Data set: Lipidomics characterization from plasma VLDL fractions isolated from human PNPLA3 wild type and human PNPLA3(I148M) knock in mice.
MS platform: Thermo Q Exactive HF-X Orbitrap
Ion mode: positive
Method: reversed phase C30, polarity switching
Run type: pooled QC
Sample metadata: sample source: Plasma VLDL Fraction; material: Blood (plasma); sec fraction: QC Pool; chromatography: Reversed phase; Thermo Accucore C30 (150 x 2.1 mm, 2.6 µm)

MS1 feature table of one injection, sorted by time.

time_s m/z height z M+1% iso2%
970 267.1815 7.0e5 - - -
970 815.6355 6.2e5 - - -
971 570.4580 9.7e5 - - -
971 355.0699 7.6e5 - - -
971 556.4425 6.6e5 - - -
971 565.5668 6.2e5 - - -
971 702.6521 5.8e5 - - -
971 439.3825 5.6e5 - - -
972 505.5096 6.8e5 - - -
972 221.1396 6.7e5 - - -
972 496.4210 6.5e5 - - -
972 832.6764 6.3e5 - - -
972 897.2653 5.8e5 - - -
972 833.0426 6.4e5 - - -
972 311.0452 5.7e5 - - -
973 227.0703 9.4e5 - - -
974 211.1329 6.0e5 - - -
974 268.0143 6.0e5 - - -
974 341.2662 5.0e5 - - -
976 234.0973 6.8e5 - - -
976 1128.3542 4.0e5 - - -
976 226.1802 3.9e5 - - -
976 251.1501 3.6e5 - - -
977 658.5107 4.4e5 - - -
977 344.1761 2.8e5 - - -
977 615.4879 2.6e5 - - -
977 269.1720 2.6e5 - - -
977 213.0870 2.2e5 - - -
977 705.5912 1.9e5 - - -
977 224.1502 1.8e5 - - -
977 294.1552 1.8e5 - - -
977 753.6139 1.8e5 - - -
978 215.1254 4.0e5 - - -
978 281.1971 3.3e5 - - -
978 600.4684 3.1e5 - - -
978 344.2279 2.8e5 - - -
978 644.4952 2.8e5 - - -
978 283.2243 2.6e5 - - -
978 285.1670 2.4e5 - - -
978 229.1547 2.3e5 - - -
978 226.0991 1.8e5 - - -
978 211.1805 1.7e5 - - -
979 758.2225 6.4e5 1 75 -
979 699.6043 4.8e5 - - -
979 214.2165 4.1e5 - - -
979 332.1491 3.0e5 - - -
979 268.1098 2.7e5 - - -
979 229.1992 2.6e5 - - -
979 300.2016 2.4e5 - - -
979 746.5634 2.1e5 - - -
979 363.3103 2.0e5 - - -
979 814.6326 1.0e6 - - -
979 986.8901 3.6e5 - - -
979 786.6015 3.2e5 1 48 -
979 1114.3472 2.4e5 1 84 86
980 233.0786 2.8e5 - - -
980 469.3933 1.8e5 - - -
981 323.2984 3.7e5 - - -
981 299.1825 3.6e5 - - -
981 295.1877 2.0e5 - - -
981 535.5027 1.7e5 - - -
984 255.1062 4.4e5 - - -
985 239.1271 2.7e5 - - -
986 799.6697 1.1e6 1 58 14
986 712.6092 6.2e5 1 45 -
986 717.5643 4.7e5 1 49 -
986 255.0854 2.6e5 - - -
986 268.1762 1.9e5 - - -
986 271.2267 1.8e5 - - -
987 963.9070 3.5e5 - - -
987 571.4618 2.5e5 - - -
987 276.1068 2.1e5 - - -
987 205.1295 5.5e5 - - -
987 336.3108 3.1e5 - - -
987 256.1756 2.7e5 - - -
987 790.6886 2.6e5 - - -
987 364.3422 2.4e5 - - -
987 333.1882 1.8e5 - - -
988 506.4727 3.3e5 - - -
988 353.1546 2.1e5 - - -
988 425.3666 1.9e5 - - -
989 369.3515 2.6e5 - - -
989 606.5096 2.3e5 - - -
989 339.1393 2.1e5 - - -
990 588.5564 2.8e5 1 45 -
990 453.3254 1.8e5 - - -
991 280.0967 2.1e5 - - -
991 244.1657 1.8e5 - - -
992 303.1798 2.6e5 - - -
993 772.2745 7.3e5 - - -
993 773.2752 5.8e5 - - -
993 774.2734 4.9e5 1 40 -
994 272.1549 1.9e5 - - -
995 360.1804 2.1e5 - - -
995 1198.4124 1.9e5 1 112 -
996 688.6405 4.4e5 - - -
996 227.1755 2.8e5 - - -
996 215.0791 2.7e5 - - -
996 245.1720 1.9e5 - - -
997 745.6564 2.2e5 - - -
